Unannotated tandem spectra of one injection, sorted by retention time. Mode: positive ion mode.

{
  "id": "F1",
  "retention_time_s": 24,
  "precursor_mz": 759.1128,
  "ions": [[121.064, 0.34], [138.091, 0.12], [622.028, 1.00], [623.029, 0.14]]
}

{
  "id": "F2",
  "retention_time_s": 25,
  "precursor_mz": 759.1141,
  "ions": [[121.064, 0.34], [138.091, 0.13], [622.029, 1.00], [623.032, 0.16]]
}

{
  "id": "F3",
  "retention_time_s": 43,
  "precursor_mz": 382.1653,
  "ions": [[84.959, 0.07], [138.024, 0.06], [156.032, 0.10], [174.045, 0.06], [184.028, 0.87], [185.033, 0.09], [202.038, 1.00], [203.042, 0.07], [220.048, 0.33], [283.096, 0.18], [284.101, 0.04], [301.107, 0.05]]
}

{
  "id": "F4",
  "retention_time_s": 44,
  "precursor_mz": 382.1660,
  "ions": [[84.959, 0.11], [128.073, 0.05], [129.103, 0.05], [174.045, 0.14], [184.028, 1.00], [185.031, 0.08], [202.039, 0.99], [203.046, 0.07], [220.048, 0.35], [283.096, 0.17], [301.103, 0.05]]
}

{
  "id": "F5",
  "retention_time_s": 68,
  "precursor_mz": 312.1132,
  "ions": [[150.077, 1.00], [151.074, 0.08], [210.974, 0.12], [228.986, 0.05], [246.994, 0.13], [265.006, 0.10]]
}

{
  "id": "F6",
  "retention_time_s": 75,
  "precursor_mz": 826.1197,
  "ions": [[188.070, 0.35], [205.097, 0.17], [622.030, 1.00], [623.028, 0.12]]
}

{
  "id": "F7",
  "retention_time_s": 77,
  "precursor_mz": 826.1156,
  "ions": [[188.070, 0.33], [189.073, 0.07], [205.097, 0.12], [622.028, 1.00], [623.031, 0.16]]
}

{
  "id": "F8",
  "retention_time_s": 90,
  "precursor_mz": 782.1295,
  "ions": [[144.080, 1.00], [145.083, 0.09], [161.108, 0.21], [622.030, 0.17]]
}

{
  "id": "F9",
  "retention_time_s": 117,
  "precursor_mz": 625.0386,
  "ions": [[477.989, 0.05], [540.006, 0.12], [622.029, 1.00], [623.032, 0.17]]
}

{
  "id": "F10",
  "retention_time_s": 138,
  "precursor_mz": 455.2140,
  "ions": [[116.070, 0.11], [167.082, 0.06], [195.077, 0.75], [196.079, 0.10], [223.071, 1.00], [224.072, 0.14], [294.144, 0.11], [322.142, 0.06]]
}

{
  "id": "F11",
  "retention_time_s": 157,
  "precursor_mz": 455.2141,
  "ions": [[116.071, 0.13], [195.077, 0.83], [196.076, 0.08], [213.085, 0.04], [223.071, 1.00], [224.075, 0.16], [232.144, 0.05], [294.143, 0.08], [322.135, 0.10]]
}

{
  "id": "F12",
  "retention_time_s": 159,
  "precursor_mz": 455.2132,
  "ions": [[116.070, 0.11], [120.080, 0.04], [195.076, 0.73], [196.080, 0.09], [223.071, 1.00], [224.074, 0.16], [294.142, 0.08], [322.138, 0.08]]
}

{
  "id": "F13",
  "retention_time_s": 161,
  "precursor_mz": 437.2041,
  "ions": [[107.048, 0.07], [110.073, 0.08], [116.069, 0.10], [136.074, 0.07], [159.114, 0.10], [161.068, 0.08], [169.095, 0.06], [182.081, 0.06], [195.077, 0.85], [196.078, 0.12], [223.071, 1.00], [224.071, 0.10], [232.146, 0.07], [239.072, 0.07], [241.087, 0.07], [265.087, 0.06], [267.063, 0.06], [269.082, 0.12]]
}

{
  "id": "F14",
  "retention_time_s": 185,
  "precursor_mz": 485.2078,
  "ions": [[116.070, 0.11], [120.080, 0.05], [122.060, 0.04], [195.076, 0.64], [196.078, 0.09], [223.071, 1.00], [224.074, 0.17], [232.143, 0.08], [243.082, 0.05], [294.145, 0.14], [322.133, 0.04]]
}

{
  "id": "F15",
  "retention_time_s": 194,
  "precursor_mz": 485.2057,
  "ions": [[116.070, 0.11], [195.075, 0.41], [223.070, 1.00], [224.074, 0.16], [294.146, 0.13], [322.140, 0.09]]
}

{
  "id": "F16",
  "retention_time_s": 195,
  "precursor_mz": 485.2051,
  "ions": [[86.094, 0.06], [116.070, 0.11], [195.075, 0.43], [223.069, 0.81], [224.075, 0.12], [294.145, 0.11], [482.265, 1.00], [483.268, 0.36]]
}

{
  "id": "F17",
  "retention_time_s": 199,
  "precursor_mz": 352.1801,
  "ions": [[104.056, 0.06], [130.086, 0.04], [132.058, 0.04], [136.074, 0.05], [148.076, 0.05], [163.097, 1.00], [164.101, 0.13], [207.041, 0.05], [236.029, 0.04], [237.040, 0.06], [243.159, 0.06], [244.165, 0.07], [248.137, 0.10], [352.180, 0.51]]
}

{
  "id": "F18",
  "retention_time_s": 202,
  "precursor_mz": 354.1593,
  "ions": [[95.085, 0.13], [137.081, 0.67], [138.084, 0.05], [165.076, 1.00], [166.079, 0.08], [354.159, 0.48]]
}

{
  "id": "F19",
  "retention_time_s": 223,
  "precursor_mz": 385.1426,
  "ions": [[120.082, 0.06], [124.076, 0.29], [125.085, 0.06], [134.097, 0.04], [138.091, 0.08], [162.090, 0.11], [180.067, 0.04], [180.101, 1.00], [181.104, 0.17], [182.107, 0.05], [260.125, 0.08], [303.169, 0.05], [383.209, 0.06]]
}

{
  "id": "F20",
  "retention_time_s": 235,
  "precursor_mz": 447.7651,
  "ions": [[80.055, 0.12], [89.059, 0.70], [102.069, 0.11], [133.085, 1.00], [134.088, 0.12], [144.077, 0.46], [159.086, 0.13], [177.113, 0.79], [197.113, 0.13], [207.054, 0.17], [221.138, 0.20], [233.070, 0.18], [240.110, 0.15], [251.085, 0.16], [262.126, 0.21], [419.231, 0.12], [425.221, 0.13], [445.256, 0.12]]
}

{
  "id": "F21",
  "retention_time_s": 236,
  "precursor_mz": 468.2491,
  "ions": [[110.072, 0.08], [156.077, 0.05], [271.144, 0.04], [285.159, 0.31], [286.161, 0.06], [343.166, 0.23], [344.173, 1.00], [345.176, 0.25], [466.290, 0.12], [468.251, 0.08]]
}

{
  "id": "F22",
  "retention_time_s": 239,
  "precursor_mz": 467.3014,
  "ions": [[156.077, 0.05], [285.159, 0.15], [343.164, 0.16], [344.173, 1.00], [345.176, 0.20]]
}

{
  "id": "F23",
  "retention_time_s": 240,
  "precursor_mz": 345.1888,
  "ions": [[273.167, 1.00], [274.171, 0.11], [313.069, 0.05], [345.187, 0.76]]
}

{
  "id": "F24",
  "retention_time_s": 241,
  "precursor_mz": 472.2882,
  "ions": [[73.030, 0.10], [80.055, 0.09], [89.059, 0.50], [102.066, 0.11], [124.079, 0.10], [133.085, 0.39], [166.086, 0.10], [177.110, 0.10], [178.084, 0.07], [180.101, 0.23], [182.092, 0.08], [285.156, 0.09], [344.174, 0.19], [345.180, 1.00], [346.186, 0.29], [347.190, 0.08], [469.309, 0.10], [470.264, 0.37]]
}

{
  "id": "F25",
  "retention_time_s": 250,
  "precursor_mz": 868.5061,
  "ions": [[868.394, 0.02], [868.506, 1.00]]
}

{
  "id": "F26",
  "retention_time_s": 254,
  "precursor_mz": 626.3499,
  "ions": [[89.060, 0.06], [133.085, 0.11], [144.076, 0.10], [166.089, 0.07], [177.112, 0.10], [343.167, 0.06], [478.993, 0.05], [506.196, 0.07], [541.011, 0.10], [622.034, 0.05], [623.032, 1.00], [623.340, 0.12], [624.031, 0.29], [626.350, 0.96]]
}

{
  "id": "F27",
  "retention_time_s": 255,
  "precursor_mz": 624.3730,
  "ions": [[477.989, 0.04], [540.006, 0.12], [622.029, 1.00]]
}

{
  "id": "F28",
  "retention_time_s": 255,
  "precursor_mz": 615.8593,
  "ions": [[80.055, 0.09], [89.059, 0.38], [111.073, 0.09], [124.079, 0.14], [133.086, 1.00], [144.073, 0.08], [177.110, 0.32], [180.100, 0.07], [202.084, 0.13], [321.160, 0.09], [365.146, 0.82], [366.153, 0.21], [490.231, 0.18], [491.239, 0.09], [492.246, 0.10], [540.001, 0.09], [613.300, 0.37], [614.301, 0.18]]
}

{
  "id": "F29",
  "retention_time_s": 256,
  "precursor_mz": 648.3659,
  "ions": [[87.042, 0.01], [89.060, 0.09], [122.065, 0.01], [133.086, 0.10], [134.086, 0.01], [144.076, 0.05], [166.090, 0.06], [177.113, 0.09], [178.114, 0.01], [188.102, 0.04], [221.139, 0.03], [254.143, 0.01], [479.244, 0.01], [567.290, 0.01], [645.355, 0.05], [645.861, 0.03], [646.367, 0.01], [648.366, 1.00]]
}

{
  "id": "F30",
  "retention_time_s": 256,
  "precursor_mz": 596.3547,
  "ions": [[343.168, 0.41], [344.173, 1.00], [345.178, 0.58], [346.181, 0.13], [468.253, 0.16], [469.257, 0.15], [470.269, 0.40], [471.270, 0.11], [593.332, 0.28], [594.338, 0.14], [596.351, 0.08]]
}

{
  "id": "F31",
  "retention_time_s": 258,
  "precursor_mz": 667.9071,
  "ions": [[80.056, 0.05], [89.061, 0.69], [102.068, 0.10], [124.081, 0.18], [133.087, 1.00], [134.090, 0.13], [144.078, 0.35], [166.092, 0.19], [175.098, 0.07], [176.105, 0.05], [177.114, 0.70], [178.122, 0.09], [188.102, 0.08], [221.138, 0.11], [331.175, 0.06], [391.191, 0.05], [622.045, 0.06], [639.364, 0.05]]
}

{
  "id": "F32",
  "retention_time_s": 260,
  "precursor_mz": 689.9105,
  "ions": [[87.042, 0.10], [89.060, 0.63], [102.066, 0.09], [124.082, 0.17], [133.084, 1.00], [144.079, 0.35], [155.098, 0.10], [166.088, 0.21], [177.111, 0.53], [178.114, 0.07], [180.101, 0.06], [188.103, 0.14], [210.118, 0.07], [221.138, 0.23], [232.129, 0.09], [265.162, 0.06], [481.248, 0.09], [622.043, 0.06]]
}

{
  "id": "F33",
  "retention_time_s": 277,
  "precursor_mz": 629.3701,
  "ions": [[73.026, 0.14], [80.051, 0.08], [87.041, 0.13], [89.057, 0.74], [102.065, 0.22], [117.087, 0.07], [124.078, 0.29], [131.066, 0.07], [133.082, 1.00], [134.086, 0.07], [144.072, 0.16], [146.088, 0.12], [155.094, 0.07], [166.086, 0.11], [177.108, 0.60], [221.134, 0.15], [329.139, 0.05], [349.174, 0.05]]
}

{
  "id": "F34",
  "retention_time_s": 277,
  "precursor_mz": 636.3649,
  "ions": [[73.026, 0.11], [80.053, 0.15], [87.042, 0.09], [89.057, 0.72], [102.064, 0.27], [111.070, 0.07], [117.087, 0.05], [124.077, 0.25], [131.065, 0.06], [133.082, 1.00], [134.085, 0.09], [144.073, 0.12], [146.089, 0.09], [155.094, 0.08], [166.086, 0.12], [168.102, 0.05], [177.107, 0.47], [221.132, 0.10]]
}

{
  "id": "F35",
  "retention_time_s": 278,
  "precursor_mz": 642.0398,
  "ions": [[73.026, 0.07], [80.052, 0.09], [87.041, 0.08], [89.057, 0.64], [90.060, 0.05], [102.065, 0.25], [117.087, 0.06], [124.077, 0.28], [133.082, 1.00], [144.073, 0.21], [146.089, 0.14], [155.096, 0.12], [166.085, 0.09], [175.090, 0.05], [177.107, 0.43], [188.098, 0.08], [210.109, 0.05], [221.133, 0.12]]
}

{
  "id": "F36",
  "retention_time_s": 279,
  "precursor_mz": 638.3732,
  "ions": [[73.027, 0.14], [80.053, 0.21], [87.041, 0.18], [89.058, 1.00], [99.044, 0.06], [102.064, 0.37], [103.038, 0.06], [124.077, 0.40], [133.082, 0.91], [144.070, 0.09], [146.090, 0.17], [155.093, 0.07], [177.109, 0.34], [178.111, 0.10], [210.109, 0.06], [221.131, 0.06], [301.150, 0.06], [635.983, 0.07]]
}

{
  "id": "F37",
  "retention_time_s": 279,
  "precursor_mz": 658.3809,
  "ions": [[80.053, 0.08], [87.042, 0.07], [89.057, 0.68], [102.064, 0.20], [124.077, 0.20], [133.082, 1.00], [134.086, 0.08], [144.075, 0.12], [146.090, 0.04], [155.095, 0.05], [166.086, 0.13], [177.108, 0.35], [178.112, 0.08], [180.097, 0.07], [188.099, 0.05], [210.109, 0.05], [221.134, 0.13], [481.260, 0.04]]
}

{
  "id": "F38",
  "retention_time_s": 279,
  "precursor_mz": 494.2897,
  "ions": [[73.026, 0.23], [80.052, 0.24], [87.039, 0.15], [89.057, 0.57], [90.060, 0.08], [102.065, 0.28], [124.079, 0.25], [133.082, 1.00], [144.073, 0.08], [152.057, 0.11], [174.067, 0.08], [177.107, 0.39], [221.133, 0.10], [233.064, 0.11], [251.073, 0.07], [393.204, 0.13], [437.229, 0.09], [481.251, 0.09]]
}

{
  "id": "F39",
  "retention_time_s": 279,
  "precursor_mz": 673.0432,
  "ions": [[73.027, 0.07], [80.051, 0.08], [87.042, 0.10], [89.057, 0.44], [102.063, 0.16], [124.078, 0.16], [131.068, 0.08], [133.082, 1.00], [134.085, 0.08], [144.073, 0.22], [146.090, 0.13], [155.095, 0.09], [166.086, 0.13], [177.108, 0.45], [188.098, 0.08], [210.110, 0.05], [221.133, 0.13], [265.157, 0.06]]
}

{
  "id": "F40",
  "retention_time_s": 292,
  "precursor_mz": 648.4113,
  "ions": [[73.030, 0.09], [80.057, 0.17], [87.046, 0.14], [89.062, 0.67], [102.070, 0.33], [117.094, 0.06], [124.084, 0.30], [131.072, 0.05], [133.089, 1.00], [134.092, 0.07], [144.080, 0.22], [146.098, 0.13], [155.103, 0.09], [166.094, 0.16], [168.112, 0.07], [177.116, 0.58], [188.108, 0.08], [221.144, 0.17]]
}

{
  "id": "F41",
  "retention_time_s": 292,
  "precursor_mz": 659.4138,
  "ions": [[73.030, 0.11], [80.056, 0.11], [87.046, 0.09], [89.062, 0.62], [102.069, 0.29], [117.094, 0.05], [124.083, 0.28], [131.074, 0.07], [133.089, 1.00], [144.080, 0.20], [146.097, 0.20], [155.103, 0.11], [166.094, 0.17], [168.110, 0.06], [177.117, 0.50], [188.108, 0.07], [210.119, 0.06], [221.142, 0.11]]
}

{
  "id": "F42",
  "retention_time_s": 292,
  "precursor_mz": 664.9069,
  "ions": [[73.030, 0.15], [80.057, 0.14], [87.046, 0.14], [89.062, 0.67], [102.069, 0.35], [117.093, 0.06], [124.083, 0.35], [131.073, 0.06], [133.089, 1.00], [134.092, 0.05], [144.081, 0.10], [146.097, 0.21], [155.102, 0.10], [166.094, 0.08], [175.100, 0.05], [177.116, 0.42], [188.108, 0.05], [221.143, 0.07]]
}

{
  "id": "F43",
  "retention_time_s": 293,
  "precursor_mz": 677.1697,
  "ions": [[73.029, 0.13], [80.055, 0.14], [87.045, 0.15], [89.061, 0.69], [102.069, 0.31], [117.092, 0.05], [124.082, 0.32], [131.072, 0.06], [133.087, 1.00], [134.091, 0.08], [144.079, 0.13], [146.096, 0.16], [155.101, 0.11], [166.092, 0.08], [168.109, 0.07], [175.098, 0.05], [177.114, 0.46], [221.142, 0.11]]
}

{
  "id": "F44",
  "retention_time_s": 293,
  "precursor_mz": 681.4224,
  "ions": [[73.030, 0.12], [80.056, 0.11], [87.045, 0.15], [89.061, 0.55], [102.069, 0.27], [117.092, 0.06], [124.082, 0.31], [131.072, 0.05], [133.088, 1.00], [144.079, 0.21], [146.096, 0.18], [155.101, 0.12], [166.092, 0.13], [168.109, 0.07], [177.114, 0.48], [188.106, 0.09], [210.119, 0.07], [221.141, 0.13]]
}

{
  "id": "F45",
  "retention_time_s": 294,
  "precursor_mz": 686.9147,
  "ions": [[73.030, 0.12], [80.056, 0.14], [87.045, 0.12], [89.061, 0.58], [102.069, 0.33], [117.093, 0.06], [124.082, 0.33], [131.072, 0.06], [133.087, 1.00], [134.091, 0.06], [144.079, 0.11], [146.096, 0.17], [155.101, 0.11], [166.092, 0.07], [168.109, 0.06], [175.099, 0.05], [177.115, 0.42], [221.142, 0.10]]
}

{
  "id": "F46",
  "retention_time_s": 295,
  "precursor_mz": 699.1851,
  "ions": [[73.030, 0.14], [80.055, 0.14], [87.045, 0.14], [89.061, 0.72], [102.069, 0.32], [117.092, 0.06], [124.082, 0.34], [131.072, 0.07], [133.088, 1.00], [134.091, 0.06], [144.079, 0.14], [146.096, 0.16], [155.101, 0.11], [166.093, 0.07], [168.110, 0.06], [175.098, 0.05], [177.115, 0.49], [221.141, 0.10]]
}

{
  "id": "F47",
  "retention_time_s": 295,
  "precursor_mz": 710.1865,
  "ions": [[73.030, 0.11], [80.056, 0.11], [87.045, 0.13], [89.061, 0.60], [102.069, 0.29], [117.092, 0.07], [124.082, 0.36], [131.072, 0.08], [133.087, 1.00], [134.091, 0.06], [144.079, 0.15], [146.096, 0.21], [155.101, 0.15], [166.092, 0.13], [168.109, 0.07], [177.115, 0.49], [188.106, 0.08], [221.142, 0.11]]
}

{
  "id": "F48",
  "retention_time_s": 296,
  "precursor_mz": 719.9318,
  "ions": [[73.029, 0.11], [80.056, 0.09], [87.045, 0.12], [89.061, 0.60], [102.069, 0.33], [117.092, 0.07], [124.082, 0.35], [131.072, 0.06], [133.088, 1.00], [134.091, 0.06], [144.079, 0.11], [146.096, 0.21], [155.101, 0.12], [166.092, 0.10], [168.109, 0.05], [175.098, 0.06], [177.115, 0.43], [221.141, 0.11]]
}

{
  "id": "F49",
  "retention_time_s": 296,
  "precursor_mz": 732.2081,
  "ions": [[73.030, 0.12], [80.056, 0.11], [87.046, 0.15], [89.061, 0.69], [102.069, 0.28], [117.093, 0.08], [124.083, 0.35], [131.073, 0.07], [133.088, 1.00], [134.092, 0.08], [144.079, 0.12], [146.096, 0.19], [155.102, 0.11], [166.093, 0.10], [168.110, 0.06], [177.115, 0.48], [188.107, 0.07], [221.143, 0.10]]
}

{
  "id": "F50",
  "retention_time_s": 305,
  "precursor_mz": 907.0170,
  "ions": [[87.042, 0.13], [89.058, 0.52], [102.065, 0.19], [117.089, 0.06], [124.078, 0.30], [131.067, 0.09], [133.083, 1.00], [144.075, 0.12], [146.091, 0.20], [155.096, 0.10], [166.087, 0.15], [168.104, 0.07], [175.092, 0.10], [177.109, 0.53], [188.100, 0.09], [199.122, 0.07], [210.113, 0.07], [221.134, 0.13]]
}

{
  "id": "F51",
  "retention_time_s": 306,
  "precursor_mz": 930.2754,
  "ions": [[73.026, 0.07], [80.052, 0.08], [87.040, 0.14], [89.056, 0.57], [102.063, 0.19], [117.085, 0.09], [124.076, 0.27], [133.080, 1.00], [134.084, 0.07], [144.071, 0.14], [146.088, 0.19], [155.092, 0.12], [166.083, 0.13], [168.099, 0.08], [175.088, 0.07], [177.105, 0.52], [188.096, 0.09], [221.129, 0.15]]
}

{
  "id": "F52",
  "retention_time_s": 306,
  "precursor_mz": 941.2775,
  "ions": [[87.041, 0.11], [89.056, 0.54], [102.063, 0.18], [117.085, 0.08], [124.075, 0.29], [131.065, 0.10], [133.080, 1.00], [134.084, 0.07], [144.071, 0.18], [146.088, 0.19], [155.093, 0.10], [166.084, 0.13], [168.099, 0.07], [175.090, 0.08], [177.105, 0.56], [188.096, 0.08], [221.129, 0.15], [538.233, 0.07]]
}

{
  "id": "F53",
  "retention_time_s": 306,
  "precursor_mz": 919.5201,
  "ions": [[80.051, 0.12], [87.041, 0.18], [89.056, 0.46], [102.064, 0.28], [113.055, 0.08], [124.075, 0.35], [131.065, 0.10], [133.080, 1.00], [144.070, 0.15], [146.088, 0.22], [155.092, 0.19], [166.084, 0.18], [168.100, 0.12], [175.089, 0.08], [177.105, 0.63], [188.096, 0.18], [210.110, 0.08], [221.128, 0.12]]
}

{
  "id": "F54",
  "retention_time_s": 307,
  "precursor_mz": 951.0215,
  "ions": [[87.040, 0.15], [89.056, 0.56], [102.063, 0.18], [117.086, 0.07], [124.076, 0.31], [131.065, 0.14], [133.081, 1.00], [144.072, 0.12], [146.088, 0.19], [155.092, 0.09], [159.095, 0.08], [166.083, 0.15], [175.090, 0.10], [177.105, 0.60], [188.095, 0.09], [221.129, 0.16], [464.263, 0.16], [544.248, 0.15]]
}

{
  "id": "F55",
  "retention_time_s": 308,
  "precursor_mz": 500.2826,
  "ions": [[73.025, 0.11], [89.056, 0.22], [124.075, 0.11], [126.016, 0.41], [133.080, 0.24], [135.110, 0.13], [147.110, 0.10], [201.154, 0.12], [208.054, 0.24], [211.138, 0.11], [215.170, 0.20], [229.150, 0.14], [229.185, 0.10], [321.242, 0.21], [339.254, 0.42], [340.259, 0.12], [464.264, 1.00], [465.267, 0.34]]
}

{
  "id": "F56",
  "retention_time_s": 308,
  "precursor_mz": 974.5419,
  "ions": [[87.041, 0.14], [89.056, 0.49], [102.063, 0.14], [124.075, 0.16], [131.064, 0.07], [133.079, 1.00], [144.071, 0.12], [146.087, 0.18], [155.093, 0.10], [166.083, 0.15], [168.099, 0.08], [175.087, 0.12], [177.104, 0.49], [188.096, 0.08], [210.108, 0.06], [221.127, 0.16], [522.261, 0.09], [523.263, 0.06]]
}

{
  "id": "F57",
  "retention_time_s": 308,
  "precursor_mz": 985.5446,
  "ions": [[73.026, 0.07], [87.039, 0.10], [89.056, 0.53], [102.063, 0.18], [124.075, 0.22], [131.065, 0.07], [133.080, 1.00], [134.083, 0.07], [144.070, 0.15], [146.087, 0.21], [155.093, 0.13], [166.083, 0.16], [175.086, 0.08], [177.104, 0.54], [188.096, 0.09], [199.116, 0.07], [210.105, 0.09], [221.129, 0.19]]
}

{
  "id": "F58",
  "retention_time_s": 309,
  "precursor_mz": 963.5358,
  "ions": [[87.040, 0.12], [89.055, 0.39], [102.061, 0.20], [113.054, 0.07], [115.070, 0.06], [117.086, 0.11], [124.075, 0.19], [131.065, 0.11], [133.079, 1.00], [144.069, 0.09], [146.087, 0.15], [155.092, 0.09], [166.083, 0.10], [175.086, 0.14], [177.104, 0.45], [178.110, 0.08], [188.095, 0.08], [221.127, 0.10]]
}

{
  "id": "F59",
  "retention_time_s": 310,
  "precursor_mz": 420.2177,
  "ions": [[130.062, 0.16], [166.082, 0.30], [180.097, 0.10], [277.130, 0.05], [295.137, 1.00], [296.140, 0.23]]
}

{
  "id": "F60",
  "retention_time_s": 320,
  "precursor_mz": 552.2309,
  "ions": [[357.278, 0.07], [395.225, 0.58], [396.230, 0.26], [413.237, 0.94], [414.239, 0.19], [431.247, 0.35], [432.247, 0.10], [449.257, 0.08], [493.193, 0.77], [494.194, 0.20], [511.203, 1.00], [512.206, 0.30], [513.203, 0.09], [529.215, 0.81], [530.218, 0.22], [531.214, 0.09], [547.222, 0.19], [548.227, 0.08]]
}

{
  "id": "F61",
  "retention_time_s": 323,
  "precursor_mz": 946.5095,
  "ions": [[109.101, 0.06], [129.052, 0.10], [149.135, 0.05], [175.150, 0.06], [189.164, 0.08], [201.166, 0.05], [203.178, 0.17], [305.084, 0.06], [339.266, 0.09], [357.280, 1.00], [358.285, 0.33], [375.289, 0.11], [405.337, 0.06], [423.359, 0.30], [424.356, 0.12], [441.374, 0.27], [442.368, 0.13], [599.390, 0.06]]
}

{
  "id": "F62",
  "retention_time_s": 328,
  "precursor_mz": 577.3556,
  "ions": [[115.076, 0.02], [124.084, 0.02], [133.085, 0.03], [447.240, 0.02], [449.246, 0.02], [465.251, 0.05], [505.335, 0.41], [506.335, 0.08], [507.343, 0.02], [577.358, 1.00]]
}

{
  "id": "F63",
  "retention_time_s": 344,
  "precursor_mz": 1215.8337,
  "ions": [[821.524, 0.13], [822.528, 0.07], [823.539, 1.00], [824.544, 0.49], [825.547, 0.15]]
}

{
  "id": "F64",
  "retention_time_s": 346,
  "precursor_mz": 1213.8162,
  "ions": [[429.240, 0.05], [435.248, 0.26], [436.252, 0.07], [819.510, 1.00], [820.512, 0.88], [821.516, 0.33], [822.520, 0.09], [823.509, 0.05], [825.525, 0.22], [826.530, 0.10], [837.522, 0.05]]
}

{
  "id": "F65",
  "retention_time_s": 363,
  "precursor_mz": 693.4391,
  "ions": [[621.418, 0.12], [622.425, 0.04], [623.438, 0.01], [693.441, 1.00]]
}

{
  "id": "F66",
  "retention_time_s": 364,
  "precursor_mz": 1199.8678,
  "ions": [[415.283, 1.00], [416.286, 0.26], [417.289, 0.05], [433.293, 0.12], [807.575, 0.20], [808.579, 0.12]]
}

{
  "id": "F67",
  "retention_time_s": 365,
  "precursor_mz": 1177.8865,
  "ions": [[339.269, 0.06], [357.279, 1.00], [358.283, 0.27], [375.290, 0.20], [376.293, 0.05], [785.593, 0.18], [786.597, 0.10]]
}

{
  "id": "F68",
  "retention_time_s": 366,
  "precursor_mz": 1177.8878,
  "ions": [[339.269, 0.13], [357.280, 1.00], [358.283, 0.51], [359.286, 0.07], [375.290, 0.33], [376.293, 0.09], [767.583, 0.05], [785.594, 0.25], [786.597, 0.14]]
}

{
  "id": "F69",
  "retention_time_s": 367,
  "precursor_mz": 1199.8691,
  "ions": [[413.267, 0.09], [415.283, 1.00], [416.286, 0.26], [417.289, 0.04], [433.294, 0.12], [807.576, 0.18], [808.580, 0.09]]
}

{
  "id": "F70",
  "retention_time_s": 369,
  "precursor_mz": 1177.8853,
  "ions": [[339.268, 0.07], [357.279, 1.00], [358.283, 0.26], [373.275, 0.05], [375.289, 0.15], [785.592, 0.09], [786.597, 0.04]]
}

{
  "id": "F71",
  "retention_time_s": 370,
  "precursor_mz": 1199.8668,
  "ions": [[413.267, 0.75], [414.270, 0.21], [415.283, 1.00], [416.285, 0.23], [433.293, 0.15], [807.573, 0.14], [808.578, 0.07]]
}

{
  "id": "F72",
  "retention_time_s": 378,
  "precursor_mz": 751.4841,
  "ions": [[679.456, 0.07], [751.483, 1.00]]
}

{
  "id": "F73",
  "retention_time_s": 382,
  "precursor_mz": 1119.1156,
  "ions": [[161.059, 0.08], [403.011, 1.00], [404.014, 0.19], [405.008, 0.63], [406.012, 0.11], [407.006, 0.09], [460.033, 0.19], [461.035, 0.04], [462.030, 0.13], [559.061, 0.16], [561.060, 0.09]]
}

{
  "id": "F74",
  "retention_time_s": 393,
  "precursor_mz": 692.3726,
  "ions": [[218.097, 0.02], [549.318, 0.02], [579.286, 0.02], [692.373, 1.00]]
}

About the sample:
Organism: Acinonyx jubatus
Acquired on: maXis
Study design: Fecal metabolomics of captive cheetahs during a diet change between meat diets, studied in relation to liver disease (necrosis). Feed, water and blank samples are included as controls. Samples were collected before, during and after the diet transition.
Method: C18 positive ESI maXis
Treatment: original diet (Special Beef)
Health: unhealthy
Material: feces
Dataset: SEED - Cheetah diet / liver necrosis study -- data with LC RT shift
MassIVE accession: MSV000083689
